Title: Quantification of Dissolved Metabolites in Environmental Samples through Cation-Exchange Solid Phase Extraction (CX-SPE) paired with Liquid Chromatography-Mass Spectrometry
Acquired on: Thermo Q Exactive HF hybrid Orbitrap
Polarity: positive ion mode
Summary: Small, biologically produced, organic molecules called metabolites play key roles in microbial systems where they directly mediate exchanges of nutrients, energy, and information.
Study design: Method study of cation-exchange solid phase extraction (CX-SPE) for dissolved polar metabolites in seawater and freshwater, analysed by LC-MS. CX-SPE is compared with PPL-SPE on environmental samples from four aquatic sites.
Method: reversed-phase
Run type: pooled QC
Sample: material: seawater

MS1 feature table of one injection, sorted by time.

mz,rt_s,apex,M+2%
149.023,284,9.0e4,-
109.102,285,1.4e5,-
155.107,285,9.6e4,-
121.029,285,7.7e4,-
287.197,285,5.7e4,-
130.065,285,5.3e4,-
189.065,285,4.5e4,-
198.055,285,6.5e4,-
190.050,286,2.2e5,-
148.076,286,8.3e4,-
123.117,287,5.0e4,-
165.074,287,4.7e4,-
564.360,288,3.6e5,-
547.333,288,5.8e4,-
91.055,288,1.8e5,-
102.533,289,2.2e5,-
216.160,289,1.0e5,-
569.315,289,8.1e4,-
183.989,289,5.1e4,-
161.060,289,6.1e4,-
157.122,289,5.5e4,-
107.086,289,7.3e4,-
134.071,289,5.1e4,-
342.080,290,5.4e4,-
214.180,290,5.4e4,-
163.075,290,4.6e4,-
188.564,291,3.5e5,-
214.050,291,7.8e4,-
111.021,291,3.1e5,-
167.549,292,1.7e5,-
134.090,293,4.3e5,-
102.533,293,2.2e5,-
190.050,293,1.1e5,-
111.021,293,3.6e5,-
183.111,293,9.2e4,-
172.071,293,9.9e4,-
151.556,294,1.6e5,-
149.023,294,9.5e4,-
237.083,294,9.3e4,-
279.207,294,6.9e4,-
206.154,294,1.3e5,-
148.552,294,4.7e4,-
342.129,294,4.6e4,-
265.055,294,3.2e5,-
306.081,294,2.8e5,-
140.107,294,1.3e5,-
301.102,294,1.2e5,-
296.052,294,9.9e4,-
139.547,294,9.2e4,-
390.034,294,6.6e4,-
333.119,294,5.5e4,-
310.103,294,4.8e4,-
122.089,295,1.5e5,-
163.579,295,6.5e4,-
172.146,295,1.8e5,-
151.092,295,1.8e5,-
160.060,295,1.6e5,-
292.092,295,9.4e4,-
183.989,295,5.2e4,-
137.988,295,1.8e5,-
234.158,295,6.3e4,-
222.525,295,5.8e4,-
166.592,295,4.5e4,-
193.131,296,2.9e5,-
102.533,296,2.4e5,-
150.552,296,7.7e4,-
149.023,296,8.1e4,-
326.085,297,4.9e4,-
273.127,297,4.1e5,-
250.051,297,2.0e5,-
141.107,297,1.1e5,-
245.096,297,7.9e4,-
195.052,297,4.9e4,-
169.102,297,4.7e4,-
480.258,297,4.5e4,-
174.538,297,9.2e4,-
274.202,298,4.9e4,-
153.091,298,1.8e5,-
149.023,298,8.6e4,-
222.526,299,4.6e4,-
149.060,299,8.6e4,-
177.055,300,1.8e5,-
183.989,300,5.2e4,-
608.386,302,1.0e5,-
240.196,302,6.4e4,-
169.977,302,1.2e5,-
102.533,302,2.5e5,-
149.023,302,8.1e4,-
331.209,303,2.2e5,-
354.285,303,7.6e4,-
254.118,303,4.6e4,-
309.227,303,2.3e5,-
326.254,303,1.1e5,-
329.194,303,5.0e4,-
183.989,304,5.2e4,-
332.213,304,4.8e4,-
199.988,305,3.2e5,-
102.533,305,2.6e5,-
199.988,306,3.1e5,-
288.196,306,4.6e4,-
195.065,307,4.6e4,-
149.023,307,2.9e5,-
152.017,307,1.4e5,-
230.085,307,1.2e5,-
171.102,307,1.5e5,-
175.573,307,1.5e5,-
221.060,307,1.4e5,-
125.096,307,7.6e4,-
268.086,308,1.6e5,-
189.112,308,1.5e5,-
309.112,308,1.2e5,-
155.060,308,2.4e5,-
284.058,308,4.5e4,-
162.091,308,9.0e4,-
155.053,309,1.5e5,-
144.138,309,3.4e5,-
213.160,309,2.8e5,-
199.988,310,3.3e5,-
167.549,310,1.6e5,-
150.091,310,1.2e5,-
183.989,310,4.9e4,-
188.564,310,4.3e5,-
184.170,310,6.4e4,-
212.165,310,6.2e4,-
288.160,311,7.4e4,-
164.107,311,5.8e4,-
328.101,311,2.0e5,-
210.205,311,1.9e5,-
102.533,311,2.5e5,-
222.525,312,5.2e4,-
149.023,313,8.1e4,-
452.571,313,5.7e4,-
147.044,313,4.6e4,-
161.565,313,7.4e4,-
161.096,314,3.8e5,-
183.988,314,4.6e4,-
141.051,314,1.9e5,-
153.091,315,1.1e5,-
149.023,315,9.0e4,-
147.062,315,5.5e4,-
202.037,315,5.5e4,-
111.021,316,3.4e5,-
125.038,316,1.4e5,-
179.107,316,2.5e5,-
211.079,316,1.2e5,-
350.082,316,7.3e4,-
240.196,317,8.7e4,-
183.989,317,5.7e4,-
202.144,317,5.5e4,-
199.988,318,3.2e5,-
184.133,318,8.4e4,-
316.155,318,7.4e4,-
288.196,318,6.7e4,-
111.021,318,3.2e5,-
176.573,318,7.9e4,-
222.527,318,4.7e4,-
244.134,319,7.8e4,-
177.091,319,4.9e4,-
156.060,319,2.4e5,-
256.155,319,2.2e5,-
166.052,319,6.6e4,-
276.989,319,5.8e4,-
211.097,320,3.7e5,-
105.034,320,1.8e5,-
214.122,320,4.6e4,-
230.139,320,6.0e4,-
350.082,321,6.7e4,-
222.525,321,5.5e4,-
198.004,321,7.8e4,-
139.112,322,1.2e5,-
157.122,322,8.7e4,-
152.098,322,6.5e4,-
166.123,323,1.6e5,-
183.989,323,6.3e4,-
123.097,323,1.0e5,-
230.118,324,5.6e4,-
302.212,324,4.8e4,-
111.021,324,3.3e5,-
162.091,324,5.5e4,-
191.164,325,1.0e5,-
213.146,325,8.9e4,-
149.023,326,7.5e4,-
236.222,326,5.1e4,-
373.234,326,2.5e5,-
353.124,326,8.4e4,-
183.988,327,5.3e4,-
232.154,328,1.3e5,-
183.988,328,6.1e4,-
228.138,329,1.1e5,-
191.070,330,1.7e5,-
328.100,331,1.2e5,-
111.021,331,3.1e5,-
102.533,331,2.9e5,-
105.034,331,7.6e4,-
161.060,331,4.9e4,-
277.212,331,4.6e4,-
149.023,331,9.0e4,-
163.075,331,8.7e4,-
175.075,332,8.5e4,-
199.988,332,3.3e5,-
